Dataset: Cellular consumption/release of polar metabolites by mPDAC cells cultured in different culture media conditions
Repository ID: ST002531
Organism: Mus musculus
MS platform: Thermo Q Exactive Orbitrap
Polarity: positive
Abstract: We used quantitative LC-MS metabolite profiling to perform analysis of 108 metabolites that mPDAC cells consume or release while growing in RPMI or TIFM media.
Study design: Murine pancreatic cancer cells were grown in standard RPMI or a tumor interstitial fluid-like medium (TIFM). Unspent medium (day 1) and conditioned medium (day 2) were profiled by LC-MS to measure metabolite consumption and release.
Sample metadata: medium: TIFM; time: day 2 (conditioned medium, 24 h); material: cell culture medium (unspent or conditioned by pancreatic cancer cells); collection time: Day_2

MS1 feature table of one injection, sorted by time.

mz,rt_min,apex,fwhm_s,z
343.296,2.37,4.3e5,15,-
740.606,2.37,1.8e5,17,-
776.624,2.37,1.8e5,13,-
749.594,2.37,1.8e5,9,-
496.364,2.37,1.6e5,15,-
198.186,2.37,1.4e5,17,-
906.259,2.37,9.7e4,6,-
467.349,2.39,1.8e5,11,-
455.335,2.39,1.6e5,14,-
865.315,2.39,1.5e5,12,-
415.283,2.39,1.4e5,6,-
210.171,2.39,1.4e5,7,-
388.343,2.39,1.2e5,14,-
746.564,2.39,1.2e5,6,-
619.528,2.39,9.9e4,19,-
384.224,2.41,3.3e5,11,-
327.202,2.41,3.2e5,9,-
357.280,2.41,2.9e5,14,-
428.250,2.41,2.7e5,12,-
259.155,2.41,2.4e5,9,-
314.218,2.41,2.0e5,9,-
333.145,2.41,1.0e5,8,-
583.257,2.41,1.0e5,6,-
270.192,2.42,2.6e5,9,-
190.144,2.42,2.2e5,9,-
294.156,2.42,2.0e5,9,-
219.143,2.42,2.0e5,12,-
253.165,2.42,1.4e5,6,-
277.165,2.42,1.2e5,8,-
535.218,2.42,1.1e5,12,-
266.174,2.42,1.1e5,7,-
792.754,2.42,1.0e5,13,-
294.192,2.44,2.9e5,8,-
169.134,2.44,2.0e5,22,-
262.075,2.44,1.9e5,8,-
753.791,2.44,1.2e5,17,-
232.155,2.44,8.7e4,7,-
94.053,2.44,7.4e4,7,-
654.440,2.46,4.1e5,7,1
209.139,2.46,1.6e5,5,-
309.182,2.46,1.3e5,6,-
199.149,2.46,1.3e5,8,-
180.102,2.46,1.3e5,17,-
88.810,2.46,1.1e5,11,-
158.097,2.46,1.1e5,13,-
553.827,2.46,1.0e5,7,-
262.166,2.46,9.6e4,6,-
372.348,2.46,8.4e4,29,-
321.132,2.48,9.7e5,10,1
200.146,2.48,4.7e5,11,-
156.139,2.48,4.3e5,13,-
236.167,2.48,3.9e5,7,-
128.107,2.48,3.6e5,9,-
340.197,2.48,3.1e5,10,-
323.171,2.48,3.0e5,8,-
280.176,2.48,2.7e5,6,-
245.139,2.48,2.6e5,6,-
340.260,2.48,2.6e5,8,-
215.128,2.48,2.5e5,9,-
218.157,2.48,2.3e5,7,-
165.076,2.48,2.3e5,6,-
159.498,2.48,1.7e5,11,-
193.157,2.48,1.6e5,6,-
424.017,2.48,1.6e5,8,-
420.150,2.48,1.6e5,5,-
250.166,2.48,1.5e5,7,-
530.424,2.48,1.3e5,7,-
745.560,2.48,1.3e5,11,-
201.160,2.48,1.2e5,17,-
158.118,2.48,1.1e5,11,-
276.145,2.48,1.0e5,13,-
523.466,2.48,1.0e5,8,-
261.122,2.50,7.4e5,14,-
165.114,2.50,4.7e5,8,-
173.129,2.50,3.5e5,8,-
205.147,2.50,3.1e5,7,-
279.145,2.50,2.9e5,8,-
457.241,2.50,2.8e5,30,-
193.134,2.50,2.7e5,24,-
335.358,2.50,2.1e5,30,-
202.087,2.50,2.1e5,7,-
234.134,2.50,2.0e5,17,-
201.113,2.50,2.0e5,8,-
266.197,2.50,1.8e5,11,-
121.097,2.50,1.8e5,8,-
218.139,2.50,1.7e5,7,-
374.172,2.50,1.5e5,6,-
246.171,2.50,1.4e5,14,-
177.113,2.50,1.4e5,6,-
187.097,2.50,1.2e5,8,-
262.145,2.50,1.1e5,17,-
186.113,2.50,1.0e5,16,-
261.132,2.50,9.8e4,10,-
335.029,2.50,9.2e4,7,-
196.097,2.50,7.9e4,12,-
161.097,2.50,7.7e4,63,-
199.145,2.50,6.9e4,20,-
216.124,2.50,6.5e4,19,-
184.061,2.52,6.2e5,11,-
280.166,2.52,4.1e5,12,1
296.171,2.52,2.8e5,7,-
149.119,2.52,1.8e5,14,-
306.182,2.52,1.7e5,10,-
591.497,2.52,1.4e5,20,-
455.444,2.52,1.2e5,6,-
216.160,2.52,1.1e5,5,-
423.426,2.52,1.1e5,8,-
456.245,2.52,7.9e4,14,-
213.124,2.52,7.8e4,23,-
302.148,2.54,2.1e5,14,-
739.607,2.54,1.8e5,19,-
204.124,2.54,1.8e5,19,-
185.093,2.54,1.0e5,41,-
174.909,2.54,9.8e4,10,-
342.203,2.54,8.7e4,30,-
246.134,2.54,8.5e4,8,-
683.544,2.56,2.6e5,27,1
712.579,2.56,2.0e5,19,-
228.124,2.56,1.7e5,27,-
400.380,2.56,9.0e4,14,-
102.128,2.56,6.8e4,56,-
723.509,2.56,4.7e4,24,-
194.085,2.58,8.3e5,46,-
185.129,2.58,1.7e5,63,-
212.140,2.58,1.6e5,59,-
100.076,2.58,1.1e5,22,-
247.167,2.58,8.4e4,10,-
156.102,2.58,5.9e4,8,-
252.109,2.60,2.9e5,11,-
150.113,2.60,1.1e5,41,-
166.050,2.60,7.3e4,13,-
225.124,2.60,7.2e4,26,-
244.119,2.60,6.1e4,29,-
260.186,2.60,4.8e4,12,-
200.129,2.60,4.8e4,13,-
332.332,2.62,6.0e5,76,-
114.092,2.62,5.1e5,13,-
188.121,2.62,3.0e5,13,-
267.146,2.62,2.8e5,17,-
320.366,2.62,1.7e5,29,-
257.150,2.62,1.5e5,65,-
160.097,2.62,1.4e5,35,-
148.097,2.62,1.4e5,35,-
158.082,2.62,1.3e5,24,-
188.129,2.62,1.3e5,24,-
143.082,2.62,1.1e5,64,-
189.124,2.62,8.7e4,23,-
147.064,2.62,6.7e4,10,-
310.239,2.62,6.0e4,54,-
222.113,2.62,5.1e4,54,-
242.285,2.62,4.2e4,23,-
257.064,2.64,6.9e5,11,1
152.111,2.64,5.2e5,18,-
227.176,2.64,2.5e5,19,1
154.045,2.64,1.0e5,47,-
144.048,2.64,9.5e4,14,-
423.980,2.64,6.3e4,7,-
139.018,2.64,5.4e4,41,-
190.128,2.66,3.4e5,18,-
127.087,2.66,1.9e5,29,-
137.091,2.66,1.1e5,24,-
235.118,2.66,7.2e4,16,-
366.399,2.66,6.2e4,21,-
213.095,2.66,4.8e4,25,-
234.078,2.68,3.6e5,42,-
113.071,2.68,2.7e5,48,-
333.335,2.68,1.6e5,69,-
252.145,2.68,7.5e4,17,-
155.118,2.68,6.2e4,12,-
103.087,2.68,5.6e4,31,-
124.087,2.70,8.0e5,47,-
208.064,2.70,7.4e5,16,1
206.139,2.70,1.4e5,13,-
160.076,2.70,1.4e5,16,-
145.098,2.70,1.2e5,45,-
134.072,2.70,5.4e4,11,-
351.380,2.70,4.9e4,10,-
117.066,2.70,4.8e4,44,-
228.233,2.70,4.4e4,10,-
402.359,2.72,8.8e4,31,-
130.062,2.72,4.1e4,45,-
138.067,2.74,4.8e4,17,-
140.119,2.74,4.5e4,30,-
172.097,2.76,1.4e5,24,-
164.092,2.76,4.9e4,47,-
224.129,2.76,4.0e4,8,-
105.074,2.78,2.7e5,48,-
148.061,2.78,1.1e5,12,-
133.076,2.78,6.5e4,16,-
980.279,2.78,4.9e4,10,-
145.986,2.78,4.4e4,19,-
163.108,2.78,3.9e4,33,-
179.127,2.78,3.8e4,36,-
151.097,2.80,8.2e5,16,1
168.124,2.80,7.7e5,17,1
125.071,2.80,3.0e5,45,-
180.125,2.80,1.3e5,15,-
400.888,2.80,9.2e4,48,-
148.118,2.80,8.2e4,41,-
164.067,2.80,7.9e4,46,-
